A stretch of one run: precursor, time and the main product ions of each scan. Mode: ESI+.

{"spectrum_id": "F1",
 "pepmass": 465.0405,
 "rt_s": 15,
 "ions": [[112.8960, 8], [122.9243, 16], [136.9380, 10], [148.9416, 6], [149.9345, 7], [150.9412, 26], [163.9498, 7], [166.9515, 6], [212.9247, 44], [214.9249, 5], [240.8824, 5], [248.8958, 13], [253.9626, 26], [256.9811, 5], [286.9937, 4], [381.0775, 100], [382.0834, 14], [383.0779, 10], [419.0286, 4]]}

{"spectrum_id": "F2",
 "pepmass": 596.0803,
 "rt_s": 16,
 "ions": [[149.9357, 5], [150.9427, 18], [151.9296, 1], [152.9417, 2], [163.9502, 7], [164.9350, 4], [178.0522, 1], [212.9251, 100], [213.9095, 16], [214.9219, 18], [215.9056, 3], [234.9405, 1], [237.9932, 1], [240.8855, 2], [251.9668, 3], [252.9502, 1], [253.9640, 74], [254.9506, 14], [255.9609, 17], [256.9515, 2], [381.0783, 3], [416.0178, 2]]}

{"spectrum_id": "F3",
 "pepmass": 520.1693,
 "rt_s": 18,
 "ions": [[88.0399, 31], [89.0422, 1], [120.0111, 10], [132.0474, 3], [136.0067, 3], [137.0137, 13], [161.0267, 12], [178.0528, 100], [179.0555, 9], [180.0505, 5]]}

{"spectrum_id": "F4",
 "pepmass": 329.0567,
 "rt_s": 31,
 "ions": [[73.0162, 3], [85.0658, 19], [103.0553, 5], [105.0309, 4], [109.0284, 4], [115.0224, 5], [120.0807, 100], [121.0836, 8], [133.0319, 14], [145.0297, 3], [147.0467, 31], [149.0588, 17], [151.0778, 7], [152.0710, 4], [163.0390, 5], [166.0541, 4], [166.0856, 52], [167.0880, 4], [178.0478, 3], [180.0694, 4], [239.1026, 4], [264.1276, 3]]}

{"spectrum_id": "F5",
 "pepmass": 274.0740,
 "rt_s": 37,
 "ions": [[95.0142, 4], [109.0304, 7], [110.0603, 7], [113.0251, 6], [114.0553, 32], [116.0348, 6], [127.0374, 7], [128.0724, 8], [137.0589, 4], [138.0532, 7], [140.0711, 5], [142.0497, 6], [151.0365, 6], [158.0469, 5], [165.0580, 7], [166.0506, 11], [167.0425, 5], [184.0612, 100], [185.0622, 4], [186.0637, 4], [193.0487, 21], [237.0354, 4]]}

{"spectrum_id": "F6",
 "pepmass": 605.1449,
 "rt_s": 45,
 "ions": [[111.0061, 4], [114.0559, 2], [136.0370, 3], [154.0490, 2], [179.0395, 1], [211.0437, 2], [224.0522, 100], [225.0559, 9], [273.0274, 41], [274.0280, 3], [275.0258, 1], [292.0819, 2], [314.0671, 40], [314.1252, 3], [315.0676, 6], [316.0715, 2]]}

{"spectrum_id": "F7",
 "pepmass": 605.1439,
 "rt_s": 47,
 "ions": [[111.0061, 6], [136.0366, 3], [184.0648, 2], [211.0466, 3], [224.0523, 100], [225.0531, 9], [226.0553, 2], [273.0265, 43], [274.0292, 5], [275.0204, 4], [314.0669, 40], [315.0706, 7], [316.0680, 2]]}

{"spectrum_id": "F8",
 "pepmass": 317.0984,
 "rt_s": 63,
 "ions": [[120.0822, 4], [127.0321, 8], [139.0411, 4], [140.0402, 100], [141.0472, 22], [142.0403, 6], [142.0548, 8], [149.0588, 10], [152.0556, 6], [168.0344, 58], [169.0368, 4], [169.0789, 5], [173.0388, 9], [181.0793, 5], [183.0958, 6], [186.0448, 47], [187.0456, 5], [188.0428, 4], [210.0571, 7], [214.0773, 11], [227.0839, 39], [276.0591, 4]]}

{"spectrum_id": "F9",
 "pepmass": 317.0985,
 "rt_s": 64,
 "ions": [[105.0338, 5], [116.0424, 4], [127.0329, 7], [139.0451, 7], [140.0409, 100], [141.0474, 26], [142.0529, 13], [149.0596, 12], [152.0533, 5], [153.0633, 4], [168.0346, 60], [169.0781, 4], [173.0375, 7], [181.0752, 4], [183.0903, 6], [186.0449, 45], [187.0513, 9], [210.0577, 5], [214.0764, 7], [227.0848, 40], [228.0856, 5], [276.0587, 5]]}

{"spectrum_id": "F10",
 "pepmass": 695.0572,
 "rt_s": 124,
 "ions": [[153.0556, 2], [165.0516, 4], [194.0540, 3], [237.0383, 10], [238.0434, 36], [239.0479, 3], [240.0478, 2], [256.0539, 6], [269.0085, 3], [270.0167, 8], [311.0542, 3], [317.9837, 50], [318.9859, 3], [319.9856, 5], [359.0222, 100], [360.0273, 14], [361.0172, 9]]}

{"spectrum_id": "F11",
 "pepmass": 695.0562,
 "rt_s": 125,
 "ions": [[165.0475, 3], [194.0510, 8], [237.0361, 10], [238.0438, 47], [239.0487, 4], [256.0543, 9], [269.0114, 8], [270.0168, 13], [311.0532, 5], [317.9839, 49], [318.9869, 8], [319.9778, 6], [359.0225, 100], [359.9691, 3], [360.0210, 11], [361.0210, 16]]}

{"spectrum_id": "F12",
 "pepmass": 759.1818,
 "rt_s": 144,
 "ions": [[104.9827, 4], [130.0491, 7], [131.0449, 3], [148.0240, 27], [149.0267, 2], [150.0205, 2], [177.0322, 19], [178.0343, 2], [209.0036, 7], [234.0253, 11], [251.0510, 74], [252.0536, 8], [253.0479, 5], [305.0609, 20], [306.0671, 3], [307.0636, 2], [317.0618, 2], [339.0562, 2], [363.0686, 2], [380.0939, 100], [381.0976, 19], [382.0913, 10]]}

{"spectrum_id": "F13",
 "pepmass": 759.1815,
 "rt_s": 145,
 "ions": [[104.9823, 5], [112.0400, 2], [130.0498, 10], [131.0463, 4], [148.0242, 38], [149.0267, 2], [150.0205, 3], [177.0321, 28], [209.0036, 8], [234.0246, 15], [251.0512, 85], [252.0536, 10], [253.0479, 8], [305.0620, 24], [306.0673, 4], [307.0589, 2], [317.0621, 4], [339.0546, 3], [363.0704, 3], [380.0941, 100], [381.0974, 18], [382.0919, 10]]}

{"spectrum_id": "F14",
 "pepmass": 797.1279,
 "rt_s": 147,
 "ions": [[148.0312, 2], [177.0330, 3], [234.0229, 2], [251.0506, 8], [307.0083, 2], [312.0500, 5], [330.0586, 15], [344.0179, 6], [376.9993, 6], [380.0936, 12], [392.0707, 3], [395.0151, 7], [396.0158, 2], [418.0403, 50], [419.0435, 8], [420.0401, 12], [424.0594, 2], [436.0527, 100], [437.0538, 19], [438.0505, 13], [756.0945, 4], [797.1291, 24]]}

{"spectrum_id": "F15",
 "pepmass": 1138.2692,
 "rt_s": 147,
 "ions": [[130.0505, 1], [148.0240, 2], [177.0321, 2], [209.0027, 1], [234.0225, 2], [251.0509, 20], [252.0511, 2], [253.0498, 1], [305.0605, 4], [380.0942, 100], [381.0972, 15], [382.0910, 10], [383.0916, 1]]}

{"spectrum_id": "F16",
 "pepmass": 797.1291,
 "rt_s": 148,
 "ions": [[177.0320, 5], [251.0496, 9], [305.0627, 4], [312.0507, 8], [330.0638, 15], [351.0216, 5], [362.0351, 4], [362.0799, 3], [377.0026, 9], [380.0923, 14], [391.0294, 4], [395.0160, 16], [397.0093, 4], [402.0754, 5], [418.0422, 56], [419.0449, 16], [420.0349, 7], [436.0516, 100], [437.0523, 14], [438.0431, 9], [691.1133, 3], [797.1309, 28]]}

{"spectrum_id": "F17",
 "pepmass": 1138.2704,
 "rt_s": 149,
 "ions": [[148.0237, 2], [177.0303, 1], [234.0213, 2], [251.0507, 16], [252.0610, 1], [253.0506, 1], [305.0636, 6], [380.0944, 100], [381.0988, 17], [382.0917, 10], [383.1107, 1], [402.0777, 4]]}

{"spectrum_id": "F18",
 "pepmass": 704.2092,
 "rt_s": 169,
 "ions": [[263.0618, 1], [347.0939, 4], [349.0663, 2], [491.1335, 2], [509.1490, 100], [510.1526, 19], [511.1531, 6], [512.1598, 1], [525.1111, 3], [526.1211, 1], [659.2168, 1], [704.2107, 9]]}

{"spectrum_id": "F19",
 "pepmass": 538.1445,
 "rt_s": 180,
 "ions": [[85.0290, 16], [91.0397, 4], [97.0294, 5], [99.0445, 3], [109.0290, 5], [127.0387, 18], [145.0485, 51], [163.0602, 12], [177.0082, 3], [177.0546, 54], [178.0579, 5], [195.0643, 30], [196.0677, 3], [219.0148, 6], [237.0278, 8], [263.0579, 3], [279.0890, 5], [325.1114, 4], [347.0950, 100], [348.1002, 8], [363.0573, 6], [381.0704, 10]]}

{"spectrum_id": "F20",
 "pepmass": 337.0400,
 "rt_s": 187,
 "ions": [[80.9485, 4], [85.0303, 12], [95.0134, 36], [96.0171, 3], [97.0644, 5], [111.0443, 3], [113.0220, 4], [122.9946, 4], [123.0462, 4], [125.0594, 65], [126.0621, 5], [127.0379, 4], [141.0548, 8], [143.0692, 9], [151.0383, 6], [153.0546, 100], [154.0582, 4], [169.0461, 5], [187.0604, 3], [197.0438, 8], [215.0539, 27], [216.0587, 3]]}

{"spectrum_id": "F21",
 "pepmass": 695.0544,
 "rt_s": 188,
 "ions": [[163.0728, 1], [165.0491, 1], [180.0007, 1], [194.0555, 3], [198.0072, 1], [215.0558, 4], [237.0346, 6], [238.0430, 28], [256.0546, 5], [269.0055, 2], [269.9614, 1], [270.0181, 9], [271.0203, 2], [287.0154, 1], [311.0538, 3], [317.9818, 44], [318.9834, 5], [319.9807, 6], [359.0217, 100], [360.0259, 14], [361.0199, 11]]}

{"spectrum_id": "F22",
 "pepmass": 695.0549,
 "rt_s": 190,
 "ions": [[127.0403, 3], [137.0580, 5], [147.0432, 4], [163.0757, 3], [177.0521, 6], [198.0142, 3], [201.0532, 12], [237.0402, 6], [238.0472, 11], [270.0155, 16], [271.0172, 5], [311.0525, 3], [317.9824, 69], [318.9857, 8], [319.9852, 6], [325.1053, 4], [355.1115, 6], [359.0222, 100], [360.0240, 11], [361.0203, 10]]}

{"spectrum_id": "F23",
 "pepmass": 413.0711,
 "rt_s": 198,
 "ions": [[102.9701, 4], [163.0368, 9], [201.0053, 5], [237.0264, 8], [287.0531, 37], [288.0606, 4], [361.0209, 4], [411.1989, 100]]}

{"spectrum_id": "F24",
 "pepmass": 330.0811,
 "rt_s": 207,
 "ions": [[118.0657, 7], [131.0706, 6], [132.0798, 41], [133.0842, 9], [149.0571, 32], [150.0538, 16], [152.0524, 10], [162.0501, 7], [176.0676, 16], [177.0766, 100], [178.0817, 7], [183.0354, 8], [196.0426, 17], [196.0777, 37], [208.0409, 38], [210.0574, 23], [223.0645, 14], [225.0430, 7], [227.0581, 12], [240.0671, 65], [241.0699, 13], [272.0357, 6]]}

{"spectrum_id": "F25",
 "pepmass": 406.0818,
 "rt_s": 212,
 "ions": [[98.9713, 4], [153.0240, 5], [155.0334, 5], [158.9979, 4], [161.0131, 4], [169.0861, 5], [170.9915, 6], [177.0079, 6], [189.0097, 4], [201.0102, 5], [219.0139, 14], [225.1110, 16], [227.1233, 4], [237.0256, 16], [243.1204, 4], [279.0382, 5], [287.0523, 100], [288.0581, 16], [379.0313, 4]]}

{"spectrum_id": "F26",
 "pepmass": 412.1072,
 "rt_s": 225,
 "ions": [[73.0117, 7], [79.0548, 4], [99.0256, 7], [102.9663, 100], [103.9728, 14], [104.9615, 8], [105.0444, 5], [111.0253, 37], [113.0233, 4], [136.0605, 3], [145.0120, 5], [174.0775, 6], [175.0817, 13], [208.0608, 7]]}

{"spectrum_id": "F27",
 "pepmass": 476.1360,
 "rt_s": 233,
 "ions": [[99.0258, 6], [102.9659, 100], [103.9715, 12], [104.9619, 8], [105.0448, 7], [111.0260, 38], [145.0130, 13], [149.0939, 14], [149.1300, 6], [163.1472, 6], [175.0961, 10], [177.0539, 8], [191.1416, 16], [209.1502, 16], [219.1137, 6], [287.0557, 8], [303.0479, 9], [371.1566, 9], [386.1233, 11], [404.1360, 23], [405.1309, 6], [476.1341, 12]]}

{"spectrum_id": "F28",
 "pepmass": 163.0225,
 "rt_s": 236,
 "ions": [[61.0130, 3], [70.9970, 7], [73.0117, 81], [75.0074, 4], [79.0536, 5], [102.9660, 7], [104.9799, 9], [119.9002, 100], [121.8943, 13], [123.8911, 6], [137.9101, 20], [155.9206, 9]]}

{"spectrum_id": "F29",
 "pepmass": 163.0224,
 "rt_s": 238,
 "ions": [[73.0113, 50], [74.0153, 5], [119.9004, 100], [137.9142, 17], [155.9211, 5]]}

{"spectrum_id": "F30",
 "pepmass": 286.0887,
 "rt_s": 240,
 "ions": [[102.9659, 2], [108.0780, 2], [123.0236, 2], [124.0396, 2], [132.0789, 2], [134.0598, 2], [134.0948, 7], [135.1021, 2], [136.1109, 5], [138.0543, 9], [140.0683, 4], [152.0697, 6], [162.0890, 4], [164.0524, 2], [166.0833, 6], [178.0844, 2], [180.0991, 100], [181.1037, 12], [212.0708, 33], [213.0732, 4], [230.0276, 2], [245.0521, 3]]}

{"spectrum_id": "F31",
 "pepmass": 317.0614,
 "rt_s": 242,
 "ions": [[105.0299, 7], [131.9914, 5], [147.9868, 5], [149.0591, 27], [151.0342, 5], [152.0697, 9], [153.0154, 9], [176.0680, 5], [201.0555, 6], [217.0475, 5], [228.0359, 6], [229.0457, 8], [243.0383, 4], [246.0562, 16], [273.0363, 9], [274.0444, 17], [285.0317, 7], [302.0369, 44], [303.0387, 10], [317.0618, 100]]}

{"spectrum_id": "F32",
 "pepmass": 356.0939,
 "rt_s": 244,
 "ions": [[130.0636, 20], [132.0787, 27], [150.0345, 35], [161.0335, 27], [162.0362, 44], [172.1100, 25], [175.0599, 51], [176.0672, 52], [177.0758, 34], [190.0682, 26], [194.0240, 28], [202.0666, 65], [203.0674, 24], [204.0806, 30], [206.0246, 94], [207.0309, 100], [208.0403, 96], [209.0450, 21], [224.0343, 36], [248.0701, 67], [250.0868, 31], [266.0828, 22]]}

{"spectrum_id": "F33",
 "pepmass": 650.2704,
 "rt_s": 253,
 "ions": [[85.0276, 4], [127.0376, 6], [137.0593, 3], [145.0470, 11], [177.0522, 7], [263.0536, 5], [271.2022, 5], [289.2061, 3], [317.0609, 11], [331.0731, 9], [337.0977, 4], [363.0550, 7], [381.0648, 8], [525.1018, 5], [560.2405, 9], [560.7410, 6], [561.2426, 3], [569.2470, 16], [569.7484, 12], [641.2557, 5], [641.7644, 4], [650.2706, 100]]}

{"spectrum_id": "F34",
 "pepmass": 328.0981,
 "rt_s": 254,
 "ions": [[106.0628, 3], [107.0713, 49], [108.0731, 5], [122.0587, 11], [123.0670, 3], [132.0796, 11], [133.0865, 19], [148.0729, 10], [149.0601, 3], [149.0754, 3], [151.0603, 88], [152.0630, 8], [158.0578, 4], [176.0667, 25], [177.0730, 5], [178.1197, 100], [179.1233, 14], [194.0772, 5], [208.0382, 7], [222.1085, 89], [223.1130, 12], [287.0608, 4]]}

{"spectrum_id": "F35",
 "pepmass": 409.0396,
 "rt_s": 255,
 "ions": [[83.0129, 40], [95.0489, 4], [102.9632, 6], [109.0260, 10], [111.0404, 4], [123.0417, 37], [125.0189, 5], [127.0367, 12], [139.0387, 8], [151.0361, 100], [152.0401, 8], [153.0515, 9], [169.0471, 51], [170.0494, 7], [213.0344, 85], [214.0375, 8], [215.0480, 7], [276.9799, 14], [303.0427, 5]]}

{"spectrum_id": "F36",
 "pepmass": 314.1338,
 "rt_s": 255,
 "ions": [[91.0535, 11], [119.0470, 29], [140.0694, 15], [147.0418, 100], [148.0474, 12], [149.0569, 28], [150.0603, 6], [151.0719, 15], [152.0716, 6], [166.0668, 15], [177.0505, 6], [242.0262, 12], [302.0420, 4]]}

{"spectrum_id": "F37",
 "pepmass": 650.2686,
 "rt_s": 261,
 "ions": [[127.0379, 6], [145.0466, 11], [147.1154, 3], [163.0579, 4], [253.1907, 14], [254.1940, 3], [263.0552, 7], [271.1993, 11], [279.0329, 6], [283.2369, 3], [353.0840, 8], [363.0539, 7], [381.0650, 4], [415.3110, 6], [423.0730, 11], [441.0834, 3], [525.1003, 5], [543.1106, 5], [560.2405, 8], [585.1238, 36], [586.1323, 9], [650.2676, 100]]}

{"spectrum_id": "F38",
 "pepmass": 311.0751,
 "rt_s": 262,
 "ions": [[92.0485, 19], [93.0530, 2], [108.0426, 35], [109.0459, 2], [110.0590, 3], [125.0553, 4], [127.0474, 4], [140.0425, 1], [141.0508, 4], [154.0583, 10], [155.0651, 8], [156.0084, 40], [156.0737, 100], [157.0112, 2], [157.0766, 7], [158.0057, 2], [164.0493, 3], [173.0547, 9], [218.0183, 8], [230.0750, 5], [245.0988, 14], [311.0750, 21]]}

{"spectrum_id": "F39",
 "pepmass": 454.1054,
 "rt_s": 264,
 "ions": [[73.0107, 34], [76.0213, 14], [84.0431, 12], [99.0245, 21], [101.0389, 15], [104.9811, 51], [112.0380, 14], [113.0401, 58], [116.0507, 73], [124.0733, 13], [130.0465, 34], [142.0276, 15], [142.0829, 13], [147.0269, 100], [148.0281, 12], [162.0197, 44], [170.0770, 92], [179.0452, 41], [202.0494, 72], [219.0746, 82], [233.0541, 18], [273.0847, 13]]}

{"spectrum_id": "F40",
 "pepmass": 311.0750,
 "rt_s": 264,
 "ions": [[92.0485, 16], [93.0549, 2], [108.0425, 30], [110.0584, 2], [127.0493, 4], [132.0787, 2], [141.0526, 4], [154.0571, 12], [155.0652, 9], [156.0081, 35], [156.0735, 100], [157.0092, 2], [157.0755, 6], [164.0495, 5], [173.0554, 6], [190.0603, 2], [206.0967, 3], [218.0191, 8], [230.0750, 3], [245.0996, 10], [246.1036, 2], [311.0754, 21]]}

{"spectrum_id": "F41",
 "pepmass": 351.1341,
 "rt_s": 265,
 "ions": [[100.0752, 12], [104.9780, 11], [113.0580, 8], [115.0830, 9], [116.0913, 29], [118.0290, 27], [130.0306, 10], [133.0108, 23], [147.0558, 100], [148.0603, 14], [149.0524, 11], [150.0379, 14], [157.1060, 35], [180.0352, 95], [184.0922, 8], [213.1178, 14], [221.0728, 50], [222.0770, 9], [227.1344, 18], [228.1422, 23], [292.0851, 59], [333.1201, 8]]}

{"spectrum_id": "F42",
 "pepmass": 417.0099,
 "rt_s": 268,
 "ions": [[73.0109, 7], [74.0131, 1], [75.0268, 3], [79.0529, 1], [87.0256, 2], [89.0044, 2], [94.9603, 4], [102.9656, 23], [103.9730, 10], [104.0258, 3], [104.9592, 1], [111.0245, 11], [118.9960, 100], [119.9978, 7], [120.9920, 10], [137.0069, 15], [145.0108, 10], [209.0079, 8], [211.0056, 1]]}

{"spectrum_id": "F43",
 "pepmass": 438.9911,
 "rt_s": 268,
 "ions": [[85.9790, 4], [104.9590, 2], [110.9860, 8], [111.9925, 12], [126.0065, 4], [126.0546, 4], [142.9565, 9], [158.9873, 3], [161.1304, 2], [189.9518, 6], [219.0201, 2], [230.9894, 100], [231.9897, 11], [232.9848, 12], [248.9994, 3], [268.1692, 2], [332.1791, 13], [333.1816, 2], [346.1928, 3], [349.1648, 2], [395.1675, 8], [396.1673, 3]]}

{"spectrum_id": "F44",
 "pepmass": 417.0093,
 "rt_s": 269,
 "ions": [[67.0548, 2], [73.0120, 7], [75.0260, 2], [78.9658, 2], [87.0247, 3], [94.9619, 6], [99.0237, 3], [102.9652, 67], [103.9722, 20], [104.0305, 2], [104.9593, 2], [111.0240, 34], [112.0307, 3], [118.9956, 100], [119.9984, 7], [120.9908, 6], [137.0053, 13], [145.0102, 29], [147.0089, 2], [209.0062, 4]]}

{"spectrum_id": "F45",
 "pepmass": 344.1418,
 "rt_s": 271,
 "ions": [[89.0373, 1], [117.0318, 8], [119.0464, 5], [134.0348, 2], [135.0406, 2], [136.0499, 1], [145.0253, 61], [146.0303, 7], [149.0332, 1], [149.0576, 9], [150.0608, 1], [151.0712, 15], [152.0751, 2], [177.0508, 100], [178.0549, 11], [179.0583, 2]]}

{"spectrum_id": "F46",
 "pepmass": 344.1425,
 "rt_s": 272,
 "ions": [[91.0536, 5], [95.0467, 1], [117.0315, 15], [118.0353, 1], [119.0480, 6], [134.0368, 2], [136.0499, 3], [145.0256, 84], [146.0295, 8], [149.0565, 13], [151.0711, 21], [152.0751, 4], [162.0247, 1], [177.0512, 100], [178.0535, 8]]}

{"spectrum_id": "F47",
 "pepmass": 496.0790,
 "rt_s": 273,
 "ions": [[126.0207, 5], [127.0279, 4], [177.0513, 4], [178.0536, 4], [185.0942, 100], [186.1000, 18], [187.0909, 3], [207.0304, 3], [217.0678, 3], [226.1362, 5], [229.0255, 3], [229.0843, 9], [248.0628, 5], [251.0490, 4], [266.1685, 3], [268.0512, 10], [269.0594, 11], [314.1273, 4], [315.1347, 4], [346.0967, 9], [348.9974, 7], [452.0959, 3]]}

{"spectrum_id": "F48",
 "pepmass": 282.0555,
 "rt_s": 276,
 "ions": [[104.9751, 2], [110.9778, 2], [130.0628, 2], [131.0694, 3], [132.0766, 2], [151.0581, 2], [175.0266, 2], [175.0596, 39], [176.0669, 100], [177.0734, 46], [178.0770, 5], [208.0387, 22], [210.0361, 2]]}

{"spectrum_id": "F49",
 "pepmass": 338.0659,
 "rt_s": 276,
 "ions": [[81.0335, 7], [98.9730, 5], [102.9645, 12], [109.0259, 10], [123.0409, 25], [127.0368, 19], [139.0337, 11], [145.0144, 5], [151.0380, 10], [153.0515, 52], [169.0471, 100], [170.0507, 6], [172.9720, 6], [173.0108, 5], [187.0563, 16], [190.9813, 9], [197.0365, 9], [208.9884, 5], [215.0497, 39], [228.9963, 6], [248.9795, 6], [260.9696, 7]]}

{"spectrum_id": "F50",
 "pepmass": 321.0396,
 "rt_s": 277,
 "ions": [[81.0331, 7], [95.0114, 5], [95.0482, 5], [97.0260, 4], [102.9649, 5], [107.0478, 8], [109.0265, 24], [111.0244, 8], [123.0419, 19], [125.0217, 6], [127.0371, 28], [139.0361, 6], [145.0112, 22], [151.0353, 11], [153.0517, 41], [154.0574, 4], [169.0458, 100], [170.0486, 7], [171.0602, 4], [187.0572, 8], [197.0415, 8], [215.0508, 45]]}

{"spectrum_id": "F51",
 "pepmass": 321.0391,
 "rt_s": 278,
 "ions": [[81.0329, 8], [95.0478, 4], [97.0266, 7], [109.0261, 25], [111.0249, 6], [113.0213, 4], [123.0410, 22], [125.0204, 4], [125.0582, 5], [127.0357, 26], [135.0404, 5], [139.0346, 6], [145.0108, 14], [151.0356, 15], [153.0512, 47], [169.0462, 100], [170.0496, 9], [171.0590, 4], [187.0566, 10], [197.0412, 8], [215.0495, 40], [216.0524, 4]]}

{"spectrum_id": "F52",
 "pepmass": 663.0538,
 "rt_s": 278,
 "ions": [[153.0543, 1], [215.0522, 1], [301.9825, 26], [302.9855, 3], [303.9767, 2], [343.0206, 100], [344.0240, 18], [345.0146, 10], [346.0195, 1], [622.0172, 3]]}

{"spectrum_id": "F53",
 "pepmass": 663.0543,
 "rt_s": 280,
 "ions": [[146.0214, 1], [153.0524, 2], [215.0503, 1], [237.0278, 3], [255.0398, 1], [301.9826, 10], [343.0213, 100], [344.0238, 15], [345.0181, 9], [346.0245, 1], [622.0198, 4]]}

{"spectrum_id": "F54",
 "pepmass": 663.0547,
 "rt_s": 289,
 "ions": [[146.0198, 4], [149.0186, 2], [153.0521, 4], [197.0436, 1], [215.0539, 2], [217.0365, 1], [227.0225, 1], [237.0329, 5], [303.0074, 1], [307.0324, 1], [343.0217, 100], [344.0249, 14], [345.0178, 13], [346.0248, 2], [347.0235, 1], [349.0114, 2], [361.0341, 3], [386.0080, 2], [395.0088, 1], [473.9874, 4], [491.9928, 1], [622.0175, 5]]}

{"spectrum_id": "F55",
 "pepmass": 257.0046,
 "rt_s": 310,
 "ions": [[86.0050, 6], [93.0667, 7], [111.9923, 9], [113.0389, 6], [119.8988, 7], [120.0777, 11], [122.0935, 8], [124.0260, 7], [125.0302, 9], [126.0363, 25], [132.0791, 11], [134.0934, 10], [138.0356, 8], [142.9559, 15], [149.0374, 5], [150.0344, 9], [152.0500, 39], [153.0563, 19], [166.0647, 17], [198.0370, 100], [199.0397, 7], [200.0334, 8]]}

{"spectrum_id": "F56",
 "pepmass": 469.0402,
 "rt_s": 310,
 "ions": [[67.0545, 3], [73.0108, 12], [79.0541, 5], [81.0695, 2], [99.0243, 4], [102.9656, 100], [103.9724, 16], [104.9608, 10], [105.0429, 1], [105.9671, 1], [111.0242, 54], [112.0279, 4], [113.0208, 2], [120.9760, 3], [145.0109, 49], [146.0134, 4], [147.0080, 4], [163.0212, 16], [164.0215, 1], [235.0245, 2], [254.0797, 1], [294.1112, 2]]}

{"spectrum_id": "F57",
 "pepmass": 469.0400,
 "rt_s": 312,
 "ions": [[67.0548, 4], [73.0106, 15], [79.0541, 5], [80.0605, 1], [81.0696, 2], [99.0254, 5], [102.9653, 100], [103.9719, 15], [104.9606, 8], [105.0433, 2], [105.9676, 1], [111.0243, 55], [112.0273, 5], [113.0205, 2], [120.9753, 4], [145.0108, 55], [146.0138, 5], [147.0074, 4], [163.0217, 13], [164.0243, 1], [235.0226, 2]]}

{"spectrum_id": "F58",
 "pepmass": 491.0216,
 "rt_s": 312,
 "ions": [[102.9669, 3], [110.9855, 13], [111.9928, 36], [112.9962, 1], [113.9891, 1], [130.0026, 5], [142.9567, 32], [143.9620, 2], [144.9529, 4], [160.9669, 2], [178.9502, 1], [185.0007, 5], [196.9576, 1], [215.9662, 13], [216.9706, 1], [217.9630, 1], [257.0048, 100], [258.0075, 14], [259.0003, 11], [267.9515, 2], [290.9799, 2], [308.9904, 3]]}

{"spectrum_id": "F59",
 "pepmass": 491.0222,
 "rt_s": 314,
 "ions": [[102.9661, 6], [110.9834, 7], [111.0226, 3], [111.9935, 37], [112.9946, 4], [130.0040, 4], [140.0649, 11], [142.9577, 29], [143.9560, 3], [144.9530, 3], [145.0111, 5], [153.0533, 4], [185.0005, 6], [209.0097, 3], [215.9688, 7], [217.9709, 3], [243.0160, 4], [257.0057, 100], [258.0085, 15], [259.0005, 8], [289.0182, 3], [307.0334, 3]]}

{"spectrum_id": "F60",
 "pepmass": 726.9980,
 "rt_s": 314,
 "ions": [[153.0491, 1], [215.0510, 3], [237.0336, 2], [269.0043, 18], [270.0098, 7], [287.0159, 1], [301.9828, 1], [333.9567, 5], [374.9930, 100], [375.9971, 16], [376.9906, 17], [377.9911, 1], [408.9652, 1]]}

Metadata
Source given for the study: food metagenome
Acquired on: maXis
Sample: method: C18 reverse phase UHPLC, ESI positive, Bruker maXis impact HD; material: Green_garlic_tops; extract: ethanol-water (19:1); food category: food_source_plant; setting: solid material, frozen
Data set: GFOP - Food - Beverage - Data set 1
MassIVE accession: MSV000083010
